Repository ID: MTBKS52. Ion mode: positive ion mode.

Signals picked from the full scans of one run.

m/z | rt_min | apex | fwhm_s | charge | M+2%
523.787 | 12.22 | 1.7e1 | 4 | - | -
128.956 | 12.23 | 2.1e1 | 4 | - | -
539.310 | 12.23 | 2.0e1 | 4 | - | -
401.280 | 12.23 | 1.3e1 | 5 | - | -
137.960 | 12.23 | 1.2e1 | 3 | - | -
113.017 | 12.24 | 2.3e1 | 9 | - | -
130.967 | 12.24 | 1.7e1 | 31 | - | -
156.986 | 12.24 | 1.3e1 | 4 | - | -
488.359 | 12.24 | 2.4e1 | 5 | - | -
449.293 | 12.24 | 2.3e1 | 5 | - | -
263.238 | 12.24 | 2.1e1 | 4 | - | -
471.328 | 12.24 | 1.3e1 | 3 | - | -
240.098 | 12.25 | 4.4e1 | 3 | - | -
544.330 | 12.25 | 2.9e1 | 5 | - | -
289.636 | 12.25 | 2.6e1 | 5 | - | -
295.228 | 12.25 | 2.0e1 | 3 | - | -
550.305 | 12.25 | 1.5e1 | 4 | - | -
428.327 | 12.26 | 1.6e1 | 4 | - | -
110.020 | 12.27 | 2.9e1 | 3 | - | -
504.339 | 12.27 | 1.3e1 | 3 | - | -
182.971 | 12.28 | 3.4e1 | 5 | - | -
449.283 | 12.28 | 1.8e1 | 5 | - | -
405.262 | 12.28 | 1.7e1 | 4 | - | -
158.960 | 12.29 | 4.4e1 | 3 | - | -
468.384 | 12.29 | 1.2e1 | 6 | - | -
459.334 | 12.30 | 1.7e1 | 3 | - | -
100.011 | 12.30 | 1.2e1 | 9 | - | -
184.987 | 12.32 | 3.9e1 | 15 | - | -
415.228 | 12.33 | 1.4e1 | 6 | - | -
130.008 | 12.33 | 1.3e1 | 6 | - | -
243.885 | 12.34 | 1.3e1 | 5 | - | -
111.520 | 12.35 | 4.1e1 | 30 | - | -
143.961 | 12.36 | 3.5e1 | 7 | - | -
186.963 | 12.36 | 3.1e1 | 4 | - | -
145.955 | 12.36 | 1.5e1 | 6 | - | -
415.308 | 12.37 | 2.1e1 | 8 | - | -
101.073 | 12.37 | 1.3e1 | 3 | - | -
335.265 | 12.38 | 5.9e1 | 16 | - | -
496.336 | 12.38 | 2.5e1 | 5 | - | -
113.013 | 12.38 | 2.2e1 | 9 | - | -
100.013 | 12.38 | 1.5e1 | 6 | - | -
141.985 | 12.39 | 2.6e1 | 4 | - | -
223.993 | 12.40 | 2.1e1 | 13 | - | -
357.307 | 12.41 | 2.4e1 | 5 | - | -
241.889 | 12.41 | 2.0e1 | 4 | - | -
158.963 | 12.41 | 5.2e1 | 14 | - | -
130.011 | 12.41 | 1.3e1 | 4 | - | -
115.967 | 12.42 | 2.6e1 | 38 | - | -
433.234 | 12.43 | 1.9e1 | 6 | - | -
241.886 | 12.45 | 2.2e1 | 5 | - | -
145.952 | 12.45 | 1.7e1 | 5 | - | -
496.357 | 12.45 | 1.7e1 | 4 | - | -
182.963 | 12.46 | 3.3e1 | 6 | - | -
100.008 | 12.46 | 1.3e1 | 5 | - | -
112.518 | 12.47 | 2.4e1 | 27 | - | -
113.017 | 12.48 | 2.3e1 | 12 | - | -
517.362 | 12.49 | 1.9e1 | 5 | - | -
113.965 | 12.50 | 4.0e1 | 19 | - | -
512.408 | 12.52 | 3.1e1 | 3 | - | -
539.313 | 12.52 | 3.0e1 | 5 | - | -
263.236 | 12.52 | 4.0e1 | 4 | - | -
534.346 | 12.52 | 1.7e1 | 3 | - | -
556.439 | 12.53 | 2.7e1 | 5 | - | -
289.639 | 12.54 | 3.3e1 | 5 | - | -
561.395 | 12.54 | 1.9e1 | 8 | - | -
288.636 | 12.55 | 2.6e1 | 5 | - | -
141.986 | 12.56 | 2.7e1 | 9 | - | -
140.999 | 12.56 | 2.4e1 | 5 | - | -
101.072 | 12.57 | 1.4e1 | 8 | - | -
113.968 | 12.58 | 4.1e1 | 5 | - | -
145.956 | 12.58 | 1.8e1 | 2 | - | -
550.319 | 12.58 | 1.2e1 | 2 | - | -
301.143 | 12.59 | 1.9e1 | 5 | - | -
115.967 | 12.60 | 3.0e1 | 11 | - | -
149.025 | 12.61 | 6.3e1 | 6 | - | -
468.398 | 12.62 | 3.8e1 | 4 | - | -
496.415 | 12.62 | 1.7e1 | 5 | - | -
149.028 | 12.63 | 5.1e1 | 6 | - | -
556.447 | 12.63 | 2.3e1 | 5 | - | -
158.005 | 12.63 | 1.7e1 | 7 | - | -
517.377 | 12.63 | 2.9e1 | 5 | - | -
130.969 | 12.63 | 1.6e1 | 7 | - | -
137.965 | 12.63 | 1.5e1 | 14 | - | -
186.968 | 12.64 | 3.5e1 | 3 | - | -
140.996 | 12.64 | 2.1e1 | 3 | - | -
117.962 | 12.64 | 1.4e1 | 4 | - | -
512.416 | 12.65 | 4.9e1 | 14 | - | -
429.320 | 12.65 | 3.1e1 | 4 | - | -
165.986 | 12.66 | 1.6e1 | 4 | - | -
469.405 | 12.66 | 1.3e1 | 5 | - | -
182.967 | 12.67 | 4.3e1 | 13 | - | -
113.965 | 12.67 | 3.8e1 | 6 | - | -
117.958 | 12.68 | 1.2e1 | 4 | - | -
473.346 | 12.69 | 5.0e1 | 10 | - | -
143.962 | 12.69 | 3.8e1 | 19 | - | -
451.370 | 12.69 | 2.3e1 | 5 | - | -
101.070 | 12.70 | 1.4e1 | 7 | - | -
111.980 | 12.70 | 1.2e1 | 4 | - | -
101.507 | 12.70 | 1.2e1 | 5 | - | -
495.401 | 12.71 | 1.3e1 | 3 | - | -
